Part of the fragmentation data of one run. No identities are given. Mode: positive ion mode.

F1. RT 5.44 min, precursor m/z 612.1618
207.0330   191
223.0612   259
223.0832   36
267.0089   53
281.0487   843
297.0815   534
297.1034   62
299.0591   318
355.0704   999
371.1002   30
373.0827   109
595.1376   177
610.1971   40
612.1571   629

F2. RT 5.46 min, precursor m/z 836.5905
184.0743   97
649.5139   115
650.5237   193
651.5221   999
695.4977   68
778.5366   889

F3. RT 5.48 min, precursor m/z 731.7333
184.0727   999
185.0750   98
331.3386   35
349.3471   35
366.3730   924
533.4904   40
535.5139   53
543.4917   27
731.7241   225

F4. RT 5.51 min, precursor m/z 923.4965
343.1954   34
507.2408   21
508.2139   27
531.4883   21
534.5026   27
535.4985   52
617.2389   13
625.5189   157
724.5223   18
729.5225   81
779.4422   12
836.4452   19
843.4525   15
878.5765   33
879.5641   39
901.5317   16
906.5559   16
923.4893   999

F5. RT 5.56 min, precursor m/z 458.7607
86.0963   30
367.1933   999
368.0824   21
368.1975   26
458.7587   209

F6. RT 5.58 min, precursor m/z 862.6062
184.0726   123
602.5186   26
675.5359   27
676.5336   26
677.5364   82
804.5481   999
862.6021   137

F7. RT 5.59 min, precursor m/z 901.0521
146.9813   25
513.2347   26
695.5042   66
717.4831   999
718.4844   52
841.4729   830
842.4744   69
901.0472   50

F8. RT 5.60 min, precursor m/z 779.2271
282.0526   50
343.0179   48
355.0685   89
356.0669   115
357.0671   129
358.0689   74
371.1004   94
372.1015   133
373.0982   117
374.0975   85
430.0913   49
431.0840   77
446.1212   51
447.1165   69
448.1150   62
506.1054   70
744.1917   145
779.2270   999

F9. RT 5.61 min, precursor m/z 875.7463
184.0729   404
506.1999   42
576.5097   23
735.5321   38
840.7341   41
854.5584   999
855.5676   814
875.7593   28

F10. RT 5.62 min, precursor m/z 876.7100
184.0724   90
313.2748   44
513.2338   31
533.2321   48
577.5044   30
599.5021   670
671.4944   54
693.4783   999
817.4702   701
818.5494   50
855.5688   85
856.5630   124
857.5748   91
859.5103   39
859.5450   110
873.7484   31

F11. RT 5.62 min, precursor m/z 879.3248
125.0001   38
184.0736   999
185.0762   55

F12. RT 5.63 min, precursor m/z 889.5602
184.0736   145
550.3242   23
694.4893   23
702.5619   21
704.5500   26
717.4798   150
717.5158   22
831.5739   69
841.4738   138
876.5569   37
877.5530   53
878.5629   999
879.5713   96
880.5663   79
881.5710   102
882.5814   34
889.5546   176

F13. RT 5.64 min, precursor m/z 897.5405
184.0718   47
185.0767   20
531.4995   36
550.3305   224
624.5071   31
695.4929   57
733.4244   73
839.5641   64
878.5718   148
879.5336   21
879.5705   253
880.5308   35
880.5690   176
881.5630   90
881.5894   44
894.6365   32
894.6619   47
897.5357   999

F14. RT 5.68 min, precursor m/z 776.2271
223.0632   62
266.9992   40
281.0508   143
285.0091   18
297.0819   64
299.0626   32
341.0174   128
355.0687   403
359.0273   28
371.1009   382
389.1110   25
415.0344   31
429.0867   184
445.1187   204
503.1064   130
519.1368   50
741.1912   141
776.2309   999

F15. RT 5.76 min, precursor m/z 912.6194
184.0740   91
726.5469   58
727.5536   344
854.5646   999

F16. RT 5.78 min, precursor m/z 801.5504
184.0736   14
219.1745   686
784.5289   120
801.5436   999

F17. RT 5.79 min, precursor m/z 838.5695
184.0740   77
695.4999   69
696.5037   152
697.5076   999
780.5503   704

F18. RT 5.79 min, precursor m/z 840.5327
184.0738   101
185.0757   23
696.5040   28
697.5111   121
698.5067   40
698.5308   24
699.5135   270
781.5531   173
782.5567   999
840.5268   750

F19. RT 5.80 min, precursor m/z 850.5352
184.0746   159
695.5009   202
792.5510   999
850.5262   130

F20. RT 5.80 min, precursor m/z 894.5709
695.5033   801
836.5228   801
894.5710   999

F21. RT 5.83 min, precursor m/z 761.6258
184.0737   303
703.5722   999
761.6251   129

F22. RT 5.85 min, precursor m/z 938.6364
184.0731   74
752.5634   21
753.5701   154
880.5807   999

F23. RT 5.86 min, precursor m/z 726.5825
542.4892   139
543.4933   607
666.4803   135
667.4847   999

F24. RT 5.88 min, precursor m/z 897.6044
184.0726   183
703.5714   999
897.5990   190

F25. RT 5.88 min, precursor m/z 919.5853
531.4855   31
542.4882   50
666.4824   134
725.5515   999
899.5261   20

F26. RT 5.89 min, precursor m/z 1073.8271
184.0767   96
666.4903   30
704.5656   61
712.5449   61
725.5620   98
726.5474   98
728.4897   31
728.5163   155
729.5147   31
729.5441   26
741.5293   31
878.5493   199
878.6056   34
879.5257   34
879.5682   999
1073.8314   532

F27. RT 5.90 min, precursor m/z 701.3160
59.0611   81
275.1776   526
507.4392   953
540.4565   737
558.4598   999

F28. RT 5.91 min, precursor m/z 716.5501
184.0741   640
185.0774   91
542.4872   114
545.4471   40
573.4843   61
574.4944   116
575.4911   521
601.5112   39
627.2419   40
666.4778   164
667.4731   67
703.5750   314
704.5753   216
706.5353   699
707.5351   999
707.5801   42
708.5435   648
709.5541   109

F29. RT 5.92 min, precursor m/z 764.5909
184.0736   175
579.5249   22
623.4965   45
706.5350   999
764.5854   166

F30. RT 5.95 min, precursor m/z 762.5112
577.5187   962
621.4869   819
762.5134   999

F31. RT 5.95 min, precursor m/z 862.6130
264.2711   195
341.3048   97
354.2909   51
385.2794   40
398.2728   66
502.4973   77
504.5009   27
520.5085   773
538.5197   184
651.5294   680
652.8362   65
677.5481   501
682.5579   48
700.5706   27
721.5052   71
819.4938   70
844.6082   819
862.6081   999

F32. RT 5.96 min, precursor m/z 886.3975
119.0875   26
341.1319   36
365.2283   23
395.2374   66
459.2083   49
555.1689   25
633.2147   88
673.2456   74
751.2911   167
791.3221   111
866.5782   39
869.3676   999
870.6109   51
871.0436   57
871.2998   103
871.5286   80
871.7512   50
886.3944   79

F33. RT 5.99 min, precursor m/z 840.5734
652.5314   32
653.5383   207
654.5406   147
655.5459   358
697.5113   79
698.5170   156
699.5221   999

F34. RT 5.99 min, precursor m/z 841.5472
652.5336   46
654.5419   87
655.5404   83
656.5494   154
698.5217   104
699.5280   123
700.5209   690
783.5560   16
783.5822   22
841.5467   999

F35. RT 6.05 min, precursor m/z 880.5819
184.0732   164
385.2750   7
603.5332   62
695.4974   331
793.4783   19
807.5612   9
822.5972   134
880.5789   999

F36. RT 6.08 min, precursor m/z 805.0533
166.0772   143
184.0739   999
621.4617   92

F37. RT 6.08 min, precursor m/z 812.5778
341.3045   101
627.5320   999

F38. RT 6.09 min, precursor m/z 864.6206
184.0739   104
806.5649   999
864.6176   114

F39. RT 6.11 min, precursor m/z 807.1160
86.0982   34
125.0005   74
184.0735   999
803.9734   58

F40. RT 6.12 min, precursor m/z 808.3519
86.0979   25
125.0000   46
184.0735   999
185.0763   184
186.0776   30

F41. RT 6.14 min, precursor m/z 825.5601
184.0731   175
367.1924   69
419.2515   69
478.3275   843
533.3010   70
550.3256   999
623.4979   361
652.5283   109
661.4277   121
697.4163   334
767.5604   74
785.4269   71
785.4523   126
806.5629   355
807.5731   213
808.5591   130
809.5655   100
822.8718   181

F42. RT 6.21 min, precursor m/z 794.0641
184.0727   557
550.3533   60
604.5341   234
621.4615   78
621.4861   105
622.4941   102
623.5003   68
624.5077   332
625.5081   64
733.5717   89
745.4904   109
758.5588   209
759.5728   76
780.5428   137
781.5204   62
782.5685   999
783.5698   979
794.0530   372

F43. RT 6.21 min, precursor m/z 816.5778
184.0732   189
627.5325   226
675.5229   24
758.5674   999
782.5673   153
783.5706   117
799.5470   22

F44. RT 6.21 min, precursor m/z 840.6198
184.0735   125
655.5535   54
782.5671   999
840.6185   140

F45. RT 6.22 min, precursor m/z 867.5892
184.0744   100
651.5333   364
724.5362   51
725.5409   87
726.5389   396
808.5519   23
808.5884   87
809.5841   999
850.5679   71

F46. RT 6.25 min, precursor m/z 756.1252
184.0754   403
184.0867   60
550.4891   157
561.5193   856
561.5443   520
572.4694   53
615.5357   221
696.4604   999
696.4988   59

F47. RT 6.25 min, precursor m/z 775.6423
184.0731   288
239.2353   42
282.2774   46
313.2700   45
354.2813   25
385.2728   51
623.4987   491
634.5391   57
717.5885   999
743.4518   21
758.5528   25
764.5069   45
764.5303   84
775.6338   133

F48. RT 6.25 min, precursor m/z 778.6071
184.0728   206
623.5015   425
720.5520   999

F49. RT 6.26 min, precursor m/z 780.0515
184.0734   333
185.0773   47
591.5337   25
624.4865   31
624.5096   176
720.5616   53
721.5551   999
758.5630   223
759.5690   308
760.5440   41
760.5717   72

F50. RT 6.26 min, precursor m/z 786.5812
164.0084   58
184.0733   151
185.0766   52
186.0784   34
415.2193   24
623.4976   149
645.4822   999
663.4910   54
743.4570   666
783.9894   34
786.5797   672

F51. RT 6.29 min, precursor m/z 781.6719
146.9838   70
184.0751   201
565.5132   74
576.5068   234
592.5373   999
597.4655   68
597.4951   106
598.4815   599
623.4911   110
623.5152   64
626.5172   130
651.5270   89
652.5396   539
721.4778   117
722.4749   846
723.5748   101
732.5412   108
764.5315   350

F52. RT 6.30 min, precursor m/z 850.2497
184.0743   26
223.0643   39
266.9954   43
281.0539   99
297.0813   45
341.0187   124
355.0687   530
359.0296   20
371.1008   363
415.0321   19
429.0853   190
445.1203   210
503.0982   43
519.1275   24
577.1169   24
665.5385   82
815.2097   170
850.2474   999

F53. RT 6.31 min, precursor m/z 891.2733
184.0732   148
832.5800   999
833.5768   314
891.2773   339

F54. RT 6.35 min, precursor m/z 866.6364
184.0737   109
808.5807   999
866.6330   148

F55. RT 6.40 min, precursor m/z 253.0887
59.0639   341
88.9382   51
114.9553   55
116.9686   686
134.9802   48
152.9907   23
195.0368   999
253.0879   68

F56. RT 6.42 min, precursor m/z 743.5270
184.0737   94
313.2717   42
314.2756   57
315.2799   45
575.5092   25
599.4969   23
600.5042   273
601.5020   147
601.5224   57
602.5074   999
743.5298   997

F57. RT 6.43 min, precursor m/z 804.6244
184.0726   129
649.5147   57
746.5630   999

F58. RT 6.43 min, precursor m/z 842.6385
184.0735   124
784.5789   999
842.6304   152

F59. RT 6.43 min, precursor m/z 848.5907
184.0728   119
649.5184   210
651.5371   22
784.5923   78
790.5607   999
848.5909   572

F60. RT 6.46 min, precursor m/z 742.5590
184.0740   137
314.2769   21
599.4995   30
600.5046   59
601.5132   999

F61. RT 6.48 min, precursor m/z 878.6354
184.0740   163
579.5350   167
627.5210   26
791.4821   38
820.5839   999
861.4201   25
878.6271   183

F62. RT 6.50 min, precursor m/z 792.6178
184.0731   186
607.5542   22
651.5278   59
734.5643   999

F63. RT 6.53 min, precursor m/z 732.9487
124.9997   42
184.0734   999
185.0766   230
714.5953   58
730.2552   29

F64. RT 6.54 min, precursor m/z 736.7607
86.0980   30
125.0000   73
184.0731   999
185.0756   573
186.0772   336
497.3396   24
498.3443   26
734.2081   120

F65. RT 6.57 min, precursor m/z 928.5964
184.0729   115
734.5654   999
928.5916   221

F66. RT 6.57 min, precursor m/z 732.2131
125.0007   33
184.0742   999
713.5915   25

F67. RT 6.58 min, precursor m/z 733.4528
86.0971   28
124.9993   32
184.0736   999
185.0770   216
186.0805   53
715.5938   21

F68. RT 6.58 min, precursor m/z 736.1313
86.0987   32
125.0011   65
184.0738   999
185.0767   271
733.2093   39

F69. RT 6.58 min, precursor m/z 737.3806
86.0977   23
125.0003   44
184.0739   999
185.0764   335
186.0780   171
187.0796   26

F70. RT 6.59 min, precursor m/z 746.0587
146.9823   34
184.0732   403
478.3313   24
551.5048   55
573.4734   64
573.4966   34
574.4863   47
604.5170   37
697.4728   169
698.4374   24
698.4758   46
698.5018   21
734.5648   999
735.5698   631
746.0632   75

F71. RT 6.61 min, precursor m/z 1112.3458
184.0744   71
697.4792   148
734.5626   896
735.5613   57
756.5453   999
1112.3396   215

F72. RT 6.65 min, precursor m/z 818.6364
184.0740   144
760.5822   999
818.6347   138

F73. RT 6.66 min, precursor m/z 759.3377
125.0024   21
184.0733   999
185.0773   117
574.4767   26
697.4487   28
724.4989   53
734.5590   102
735.5728   52
735.5936   29
740.5992   73
756.5436   182
757.5386   109

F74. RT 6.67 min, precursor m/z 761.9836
86.0981   47
125.0001   118
184.0732   999
184.8500   34
184.9625   61
185.0756   401
496.3354   23
497.3398   32
578.5189   25
759.1403   143

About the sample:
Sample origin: Mus musculus
Genotype: db/m control
Method: positive ion mode
Material: Retina
Health: control
Study: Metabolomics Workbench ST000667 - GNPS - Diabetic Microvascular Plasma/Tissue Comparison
